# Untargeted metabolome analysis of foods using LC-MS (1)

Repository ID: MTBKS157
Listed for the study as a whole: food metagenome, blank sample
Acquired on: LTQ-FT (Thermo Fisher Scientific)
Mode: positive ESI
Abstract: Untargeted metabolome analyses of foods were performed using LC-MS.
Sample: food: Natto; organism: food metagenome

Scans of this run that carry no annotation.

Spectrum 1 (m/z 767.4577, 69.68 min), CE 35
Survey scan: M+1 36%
298.183 : 14
465.499 : 12
515.475 : 18
547.139 : 25
569.333 : 15
592.484 : 30
603.835 : 15
607.981 : 13
623.973 : 16
638.239 : 69
649.218 : 26
651.090 : 19
656.092 : 45
671.449 : 29
690.367 : 21
700.481 : 58
709.859 : 18
717.429 : 32
724.843 : 100
725.653 : 46
731.341 : 39
732.423 : 20
735.255 : 31
738.404 : 13
739.180 : 30
750.653 : 13
754.478 : 71
756.291 : 22

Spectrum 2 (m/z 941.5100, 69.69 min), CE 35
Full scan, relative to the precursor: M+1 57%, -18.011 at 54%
466.252 : 15
472.770 : 46
540.119 : 54
597.116 : 72
599.327 : 23
632.619 : 18
640.898 : 17
654.428 : 15
672.313 : 40
695.907 : 48
769.349 : 19
794.024 : 69
800.308 : 17
802.874 : 67
809.697 : 45
816.636 : 82
819.155 : 24
828.510 : 51
846.249 : 26
858.933 : 38
859.977 : 31
862.158 : 58
877.895 : 26
879.646 : 39
885.445 : 16
897.463 : 47
915.253 : 40
923.681 : 100

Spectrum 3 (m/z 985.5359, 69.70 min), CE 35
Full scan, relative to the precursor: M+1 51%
405.826 : 30
415.189 : 36
424.514 : 49
441.350 : 66
558.674 : 54
581.368 : 30
599.434 : 45
610.944 : 72
629.563 : 94
630.185 : 57
634.913 : 24
725.373 : 16
727.182 : 15
742.421 : 30
774.313 : 28
785.626 : 26
796.881 : 44
797.644 : 24
803.088 : 44
805.447 : 23
821.173 : 38
823.422 : 38
847.527 : 100
853.516 : 37
923.807 : 57
952.944 : 43
967.453 : 38
968.654 : 31

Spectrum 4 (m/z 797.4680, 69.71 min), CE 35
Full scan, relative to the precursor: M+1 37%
349.397 : 2
365.008 : 3
383.111 : 2
405.167 : 3
423.301 : 34
425.174 : 2
441.294 : 51
459.139 : 2
505.385 : 3
581.412 : 18
599.421 : 100
616.972 : 10
625.881 : 3
635.095 : 2
724.533 : 2
735.431 : 2
779.151 : 3

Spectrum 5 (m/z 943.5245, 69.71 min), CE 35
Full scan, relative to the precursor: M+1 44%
442.652 : 34
492.383 : 36
510.388 : 18
555.281 : 13
600.597 : 36
632.150 : 13
673.768 : 14
679.870 : 18
713.625 : 93
773.413 : 12
782.407 : 12
790.031 : 9
797.722 : 28
801.715 : 9
812.412 : 14
813.200 : 10
848.218 : 16
878.508 : 100
887.891 : 61
894.793 : 37
909.393 : 22
926.056 : 21

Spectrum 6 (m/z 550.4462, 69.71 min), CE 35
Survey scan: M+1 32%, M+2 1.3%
316.370 : 2
358.654 : 2
454.466 : 11
455.508 : 7
473.545 : 7
532.540 : 100
533.572 : 52
534.679 : 2

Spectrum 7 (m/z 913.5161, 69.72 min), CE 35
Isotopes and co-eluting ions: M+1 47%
398.948 : 23
517.940 : 31
546.403 : 51
636.575 : 24
652.091 : 44
676.768 : 51
680.059 : 23
682.745 : 100
703.589 : 24
706.560 : 35
710.794 : 25
735.119 : 42
739.438 : 22
743.003 : 25
751.098 : 33
780.492 : 20
808.916 : 27
826.263 : 34
836.746 : 62
849.330 : 45
852.417 : 42
862.764 : 20
870.761 : 33
877.324 : 29
883.614 : 20
896.672 : 37
902.611 : 19
903.637 : 26

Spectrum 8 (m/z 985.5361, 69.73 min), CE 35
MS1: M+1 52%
329.903 : 17
346.845 : 9
350.373 : 29
361.135 : 24
371.659 : 13
378.972 : 30
405.307 : 30
441.667 : 13
491.423 : 22
539.407 : 15
599.220 : 100
600.402 : 35
615.752 : 12
617.449 : 30
629.163 : 73
655.508 : 19
772.218 : 79
797.140 : 16
809.182 : 22
821.779 : 17
838.323 : 59
873.659 : 38
925.799 : 20
927.367 : 31
933.636 : 16
954.732 : 82
959.463 : 48
967.674 : 40

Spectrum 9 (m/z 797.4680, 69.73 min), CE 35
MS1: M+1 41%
383.033 : 2
405.379 : 5
423.321 : 45
440.806 : 14
441.486 : 45
581.588 : 18
599.361 : 100
617.124 : 18
672.557 : 3
740.102 : 3
779.041 : 5

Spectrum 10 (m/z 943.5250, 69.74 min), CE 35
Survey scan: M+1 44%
485.859 : 29
501.389 : 17
539.338 : 28
580.624 : 23
600.002 : 65
622.275 : 58
650.697 : 21
659.679 : 41
693.656 : 86
699.485 : 55
728.741 : 19
781.360 : 43
782.346 : 9
797.471 : 48
825.893 : 25
864.846 : 19
887.082 : 13
888.045 : 13
888.653 : 53
898.733 : 24
900.516 : 21
903.073 : 15
906.936 : 25
926.379 : 100
927.408 : 44

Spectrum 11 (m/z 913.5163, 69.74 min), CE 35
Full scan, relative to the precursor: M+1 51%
267.211 : 24
507.176 : 23
552.185 : 31
619.533 : 30
641.215 : 74
731.089 : 100
733.721 : 28
737.394 : 24
751.406 : 39
754.938 : 76
765.392 : 43
782.933 : 23
795.448 : 28
801.845 : 27
818.550 : 57
824.401 : 46
827.206 : 52
830.703 : 21
836.842 : 36
843.538 : 41
849.198 : 61
879.772 : 28
883.483 : 39
896.347 : 95
896.996 : 49
898.521 : 55
899.412 : 22
902.200 : 36

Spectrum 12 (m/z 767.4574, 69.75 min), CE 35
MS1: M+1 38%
437.306 : 9
461.223 : 14
490.196 : 7
511.883 : 6
663.419 : 19
665.132 : 17
682.861 : 17
686.413 : 100
702.428 : 22
745.421 : 29

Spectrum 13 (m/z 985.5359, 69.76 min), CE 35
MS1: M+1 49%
347.046 : 19
423.385 : 73
441.354 : 59
459.263 : 27
581.420 : 12
599.317 : 100
611.257 : 11
616.715 : 29
624.119 : 14
629.452 : 64
667.585 : 13
669.503 : 17
706.184 : 11
715.523 : 10
787.811 : 10
791.217 : 11
797.063 : 48
809.478 : 17
820.399 : 10
823.836 : 17
847.335 : 21
879.474 : 10
920.725 : 30
943.541 : 11
957.657 : 15
966.495 : 16
967.453 : 34
969.941 : 29

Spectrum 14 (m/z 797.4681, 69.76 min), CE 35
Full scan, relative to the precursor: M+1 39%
271.181 : 3
311.385 : 2
351.060 : 3
363.251 : 2
383.421 : 3
422.793 : 4
423.430 : 35
441.332 : 58
581.365 : 23
599.399 : 100
616.814 : 11
617.428 : 5
635.263 : 6
699.478 : 6
771.141 : 2
778.549 : 2
779.392 : 3

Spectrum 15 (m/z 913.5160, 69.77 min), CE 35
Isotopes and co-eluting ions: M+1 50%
255.240 : 13
443.437 : 44
516.132 : 36
598.384 : 46
600.056 : 32
625.247 : 18
627.233 : 22
672.975 : 25
680.774 : 28
687.052 : 23
695.732 : 13
704.645 : 62
728.853 : 14
729.766 : 12
731.612 : 45
759.551 : 14
762.352 : 36
816.424 : 23
824.990 : 12
827.413 : 31
840.644 : 28
841.893 : 18
849.675 : 14
864.471 : 74
884.773 : 100
895.149 : 79
896.695 : 25
899.680 : 75

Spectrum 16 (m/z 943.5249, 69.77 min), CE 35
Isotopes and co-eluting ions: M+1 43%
313.901 : 13
398.442 : 12
552.121 : 11
600.699 : 10
606.398 : 37
617.482 : 18
652.849 : 12
681.471 : 33
682.312 : 31
683.968 : 11
746.112 : 15
749.268 : 21
785.354 : 32
829.706 : 21
843.601 : 34
849.690 : 32
858.357 : 50
869.644 : 28
887.674 : 26
917.115 : 100
920.610 : 8
925.494 : 19
926.598 : 23
928.217 : 10

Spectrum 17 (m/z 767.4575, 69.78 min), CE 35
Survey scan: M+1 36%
337.999 : 10
366.367 : 10
439.362 : 10
441.426 : 10
490.274 : 23
505.793 : 13
524.408 : 11
542.400 : 29
546.390 : 20
555.121 : 11
557.489 : 13
566.591 : 8
574.294 : 17
578.127 : 13
587.316 : 14
619.096 : 17
629.155 : 33
634.919 : 9
642.441 : 17
650.347 : 23
655.360 : 25
669.503 : 19
681.414 : 27
723.402 : 15
724.283 : 9
744.209 : 36
750.464 : 100
758.503 : 12

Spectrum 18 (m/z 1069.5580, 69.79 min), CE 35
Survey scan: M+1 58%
568.300 : 29
591.532 : 36
682.345 : 30
722.349 : 46
727.292 : 36
741.746 : 28
744.268 : 25
774.647 : 21
789.559 : 64
802.478 : 25
807.530 : 25
860.775 : 69
879.281 : 19
909.840 : 38
959.493 : 18
962.332 : 100
972.792 : 84
1009.385 : 23
1014.398 : 65
1015.650 : 17
1019.373 : 19
1033.957 : 18
1035.486 : 28
1039.324 : 41

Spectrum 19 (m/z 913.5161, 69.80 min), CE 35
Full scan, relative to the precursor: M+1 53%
320.350 : 51
472.702 : 29
523.208 : 20
568.191 : 22
619.875 : 24
637.370 : 42
651.541 : 25
692.950 : 71
701.395 : 57
733.899 : 26
740.236 : 38
752.311 : 24
757.288 : 51
774.874 : 87
780.596 : 41
781.609 : 25
785.100 : 22
790.507 : 24
797.785 : 24
814.478 : 71
819.817 : 46
842.336 : 35
868.014 : 18
877.543 : 37
883.572 : 68
884.389 : 21
894.835 : 28
895.628 : 100

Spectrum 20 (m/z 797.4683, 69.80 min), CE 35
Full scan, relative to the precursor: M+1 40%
247.199 : 7
351.190 : 4
396.257 : 6
404.407 : 5
406.386 : 13
412.242 : 5
423.338 : 22
424.455 : 40
441.428 : 71
442.330 : 49
552.625 : 5
558.558 : 5
568.149 : 5
571.931 : 7
581.355 : 17
582.378 : 41
599.322 : 26
600.302 : 100
617.372 : 12
618.135 : 28
626.312 : 5
636.395 : 9
673.861 : 4
676.070 : 6
704.561 : 9
729.415 : 6
765.962 : 7
772.723 : 7

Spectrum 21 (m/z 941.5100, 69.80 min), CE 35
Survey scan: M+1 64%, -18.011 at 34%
412.358 : 39
419.458 : 51
423.310 : 29
426.718 : 39
439.519 : 43
538.346 : 32
596.251 : 26
628.695 : 26
638.410 : 26
645.412 : 39
687.692 : 31
705.321 : 39
707.507 : 21
760.437 : 23
778.633 : 25
781.779 : 24
782.770 : 35
791.393 : 81
835.553 : 45
850.141 : 64
860.019 : 72
862.849 : 23
887.378 : 51
893.183 : 22
905.308 : 21
908.397 : 28
923.730 : 100
924.870 : 82

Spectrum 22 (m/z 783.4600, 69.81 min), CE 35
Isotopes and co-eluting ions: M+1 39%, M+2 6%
452.936 : 6
472.996 : 2
508.426 : 12
526.366 : 7
526.982 : 2
554.244 : 100
562.947 : 4
604.424 : 2
607.105 : 3
637.253 : 2
654.329 : 5
665.245 : 4
669.419 : 4
687.785 : 3
696.147 : 2
713.472 : 4
714.810 : 3
724.999 : 2
765.435 : 75
768.482 : 3

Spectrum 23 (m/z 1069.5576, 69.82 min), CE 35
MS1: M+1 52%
367.184 : 25
424.337 : 53
464.140 : 95
725.361 : 100
769.622 : 47
965.698 : 46

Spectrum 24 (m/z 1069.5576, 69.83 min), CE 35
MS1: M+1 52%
419.034 : 51
511.455 : 50
557.430 : 32
705.818 : 18
802.373 : 37
818.489 : 49
983.255 : 10
1033.966 : 38
1039.660 : 100
1041.610 : 37
1042.801 : 24
1051.858 : 25
1055.267 : 38

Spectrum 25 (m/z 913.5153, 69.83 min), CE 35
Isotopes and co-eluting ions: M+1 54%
376.440 : 20
382.916 : 17
506.239 : 30
540.973 : 36
584.313 : 21
599.709 : 37
615.208 : 25
670.399 : 18
694.629 : 22
751.677 : 18
752.646 : 17
754.624 : 29
762.276 : 22
768.569 : 23
780.442 : 44
829.228 : 33
836.259 : 71
847.682 : 100
855.501 : 45
857.165 : 46
865.282 : 21
867.643 : 28
869.364 : 73
877.518 : 36
878.385 : 31
886.651 : 27
895.441 : 68
899.636 : 18

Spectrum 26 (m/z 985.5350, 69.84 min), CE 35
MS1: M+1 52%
423.305 : 13
551.901 : 10
582.471 : 8
644.335 : 19
654.247 : 7
716.472 : 51
740.582 : 22
749.169 : 16
763.592 : 43
788.763 : 35
801.214 : 31
803.783 : 45
841.495 : 25
855.152 : 11
893.051 : 33
897.230 : 35
904.616 : 13
914.959 : 60
929.719 : 100
943.464 : 26
966.367 : 27
968.445 : 7
969.427 : 17
973.203 : 33

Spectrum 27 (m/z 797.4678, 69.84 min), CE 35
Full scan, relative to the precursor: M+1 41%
399.322 : 6
405.323 : 6
423.429 : 11
424.442 : 18
426.241 : 4
441.365 : 23
442.313 : 58
456.187 : 7
517.248 : 7
528.144 : 7
554.652 : 7
558.594 : 6
567.514 : 5
582.042 : 9
582.655 : 5
584.483 : 5
598.909 : 10
599.993 : 100
600.658 : 16
612.013 : 6
617.499 : 18
636.053 : 4
640.953 : 4
677.376 : 4
685.821 : 6
732.228 : 5
780.007 : 5
781.756 : 6

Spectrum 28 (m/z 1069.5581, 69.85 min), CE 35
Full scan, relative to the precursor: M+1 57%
383.321 : 17
495.572 : 23
547.657 : 100
764.570 : 17
885.689 : 56
889.014 : 46
945.500 : 45
990.804 : 41

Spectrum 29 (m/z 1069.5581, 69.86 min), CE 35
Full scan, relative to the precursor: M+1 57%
352.205 : 11
658.947 : 35
713.231 : 13
873.716 : 8
888.718 : 100
890.655 : 47
905.523 : 20
923.639 : 41
940.548 : 15
956.471 : 36
979.598 : 50
1036.837 : 12

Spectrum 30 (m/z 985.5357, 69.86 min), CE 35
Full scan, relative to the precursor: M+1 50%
337.157 : 18
555.185 : 19
602.145 : 28
649.035 : 19
658.004 : 17
721.567 : 21
739.504 : 93
743.529 : 41
800.864 : 25
804.225 : 20
804.857 : 36
820.745 : 29
823.795 : 33
825.339 : 47
869.402 : 27
871.293 : 57
894.321 : 14
897.515 : 19
913.121 : 33
924.651 : 18
925.603 : 100
941.186 : 36
950.895 : 19
958.336 : 16
959.461 : 16
962.983 : 40
967.922 : 16
969.548 : 69

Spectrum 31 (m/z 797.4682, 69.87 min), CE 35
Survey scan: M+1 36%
363.251 : 5
367.299 : 5
383.354 : 5
405.215 : 5
414.200 : 6
423.498 : 36
424.517 : 23
441.309 : 47
442.194 : 39
470.981 : 6
555.553 : 5
580.269 : 5
581.539 : 26
582.477 : 12
586.627 : 6
599.273 : 74
600.283 : 100
600.939 : 4
610.714 : 4
612.044 : 9
617.090 : 15
618.102 : 22
665.605 : 5
687.638 : 14
698.542 : 4
708.945 : 6
779.830 : 7
789.667 : 5

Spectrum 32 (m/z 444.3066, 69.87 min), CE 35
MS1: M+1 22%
238.183 : 4
301.331 : 30
327.292 : 65
398.328 : 43
426.238 : 100

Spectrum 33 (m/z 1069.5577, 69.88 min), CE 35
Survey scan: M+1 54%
361.353 : 13
595.227 : 27
745.396 : 8
761.472 : 24
805.711 : 14
808.643 : 16
824.408 : 11
956.172 : 56
978.479 : 38
995.765 : 18
1008.975 : 100

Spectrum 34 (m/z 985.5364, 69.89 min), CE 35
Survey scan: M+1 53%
497.536 : 36
523.530 : 12
582.410 : 48
629.178 : 59
631.626 : 39
654.249 : 22
696.399 : 17
723.460 : 12
736.214 : 33
737.303 : 19
742.807 : 37
775.513 : 23
788.876 : 28
805.206 : 11
807.696 : 44
825.177 : 51
839.580 : 20
859.301 : 57
872.472 : 49
877.493 : 99
878.546 : 23
888.163 : 48
943.094 : 100
947.373 : 16
949.275 : 27
956.478 : 21
968.308 : 41
969.176 : 29

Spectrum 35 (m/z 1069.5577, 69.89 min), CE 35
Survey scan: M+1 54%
379.118 : 69
434.066 : 9
687.906 : 64
696.643 : 69
837.438 : 26
926.627 : 100
931.104 : 40
939.442 : 23
994.901 : 60
997.318 : 13
998.938 : 44
1008.935 : 16
1026.252 : 23
1043.190 : 45
1053.798 : 76

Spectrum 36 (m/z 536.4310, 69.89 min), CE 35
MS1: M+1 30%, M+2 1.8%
440.489 : 2
458.526 : 3
518.506 : 100
519.493 : 4

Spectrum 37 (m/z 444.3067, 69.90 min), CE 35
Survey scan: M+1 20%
238.084 : 4
301.356 : 30
327.291 : 64
398.277 : 42
426.239 : 100

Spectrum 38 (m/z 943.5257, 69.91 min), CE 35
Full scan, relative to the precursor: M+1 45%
471.258 : 28
580.665 : 16
589.289 : 28
608.385 : 22
644.087 : 36
714.169 : 30
740.469 : 24
773.337 : 28
778.247 : 38
788.213 : 60
797.145 : 45
803.298 : 16
811.680 : 46
815.872 : 23
826.521 : 16
827.573 : 29
830.755 : 20
838.392 : 17
845.809 : 18
847.022 : 25
852.793 : 100
862.845 : 20
886.750 : 31
906.824 : 27
916.114 : 28
922.369 : 27
925.324 : 85
926.495 : 55

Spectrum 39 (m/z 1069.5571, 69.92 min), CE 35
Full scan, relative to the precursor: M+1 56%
381.596 : 8
915.552 : 9
1020.850 : 11
1028.149 : 100

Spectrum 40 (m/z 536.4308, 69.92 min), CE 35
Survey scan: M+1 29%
440.512 : 2
458.543 : 5
518.483 : 100
519.633 : 4

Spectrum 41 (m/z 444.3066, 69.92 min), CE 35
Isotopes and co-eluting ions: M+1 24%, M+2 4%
238.237 : 4
301.332 : 26
327.218 : 54
398.244 : 42
426.314 : 100

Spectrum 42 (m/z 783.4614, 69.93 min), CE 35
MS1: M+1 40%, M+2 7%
396.277 : 13
426.292 : 3
453.147 : 4
475.210 : 3
479.009 : 2
498.342 : 3
520.915 : 5
526.481 : 6
536.543 : 11
554.322 : 100
600.619 : 3
694.131 : 5
695.685 : 2
708.102 : 3
717.950 : 5
739.417 : 5
749.871 : 5
764.970 : 11
765.606 : 76
770.886 : 10
772.418 : 4

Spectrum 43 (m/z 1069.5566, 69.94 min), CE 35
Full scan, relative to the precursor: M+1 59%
350.226 : 17
425.258 : 21
554.543 : 28
579.163 : 23
617.594 : 19
733.631 : 17
811.382 : 61
841.469 : 13
884.684 : 18
916.389 : 27
917.057 : 18
940.387 : 33
1053.652 : 100

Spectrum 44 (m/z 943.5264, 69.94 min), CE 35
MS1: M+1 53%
309.237 : 13
417.253 : 10
553.311 : 26
599.099 : 9
600.531 : 11
617.335 : 82
628.247 : 21
630.057 : 57
696.437 : 75
715.867 : 20
781.347 : 30
794.568 : 24
803.552 : 100
808.380 : 12
821.302 : 21
852.863 : 67
863.359 : 41
864.493 : 58
920.891 : 52
931.266 : 15

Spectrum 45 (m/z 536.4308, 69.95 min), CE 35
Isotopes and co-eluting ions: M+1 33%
458.555 : 5
518.543 : 100
519.500 : 2

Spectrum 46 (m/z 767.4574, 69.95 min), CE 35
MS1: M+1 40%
342.334 : 10
410.471 : 8
441.130 : 9
452.407 : 5
506.984 : 5
525.302 : 5
543.656 : 5
546.524 : 12
551.057 : 10
554.165 : 4
557.484 : 100
569.115 : 7
601.478 : 3
604.375 : 15
612.389 : 9
623.219 : 16
626.071 : 4
638.234 : 4
680.357 : 5
693.949 : 4
697.381 : 9
710.080 : 11
715.156 : 6
717.201 : 4
719.073 : 7
719.695 : 13
733.587 : 3
751.753 : 17

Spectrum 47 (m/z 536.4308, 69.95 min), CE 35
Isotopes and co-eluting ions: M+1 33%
518.547 : 100
519.518 : 44

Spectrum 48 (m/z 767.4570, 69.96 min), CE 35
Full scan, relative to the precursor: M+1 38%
245.310 : 9
255.268 : 19
388.971 : 25
423.195 : 14
441.407 : 41
452.233 : 40
489.273 : 12
497.604 : 8
545.533 : 18
581.207 : 10
606.399 : 14
615.542 : 17
635.417 : 8
650.808 : 11
660.313 : 15
662.525 : 9
688.615 : 20
698.495 : 43
708.971 : 12
710.337 : 15
719.626 : 8
721.971 : 100
723.750 : 8
726.958 : 25
730.831 : 16
735.450 : 47
748.688 : 39
749.494 : 43

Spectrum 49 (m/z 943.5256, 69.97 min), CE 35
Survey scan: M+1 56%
309.116 : 42
407.816 : 78
599.189 : 25
729.658 : 68
793.531 : 28
839.626 : 59
843.696 : 100
853.066 : 70
867.722 : 72
889.058 : 21
894.295 : 76
907.479 : 23
925.331 : 96
926.762 : 34

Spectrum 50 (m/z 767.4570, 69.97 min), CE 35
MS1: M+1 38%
440.172 : 5
443.447 : 9
453.268 : 14
459.321 : 8
479.415 : 12
526.319 : 15
535.391 : 6
540.337 : 5
542.407 : 11
544.546 : 9
554.579 : 13
557.398 : 100
580.369 : 4
600.948 : 32
604.474 : 20
624.906 : 4
626.452 : 5
638.928 : 20
641.905 : 4
702.045 : 18
705.334 : 15
710.281 : 16
711.877 : 27
726.089 : 8
726.749 : 13
734.271 : 25
736.214 : 13
739.997 : 5

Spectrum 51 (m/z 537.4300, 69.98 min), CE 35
374.442 : 2
458.520 : 4
518.550 : 100
519.526 : 38
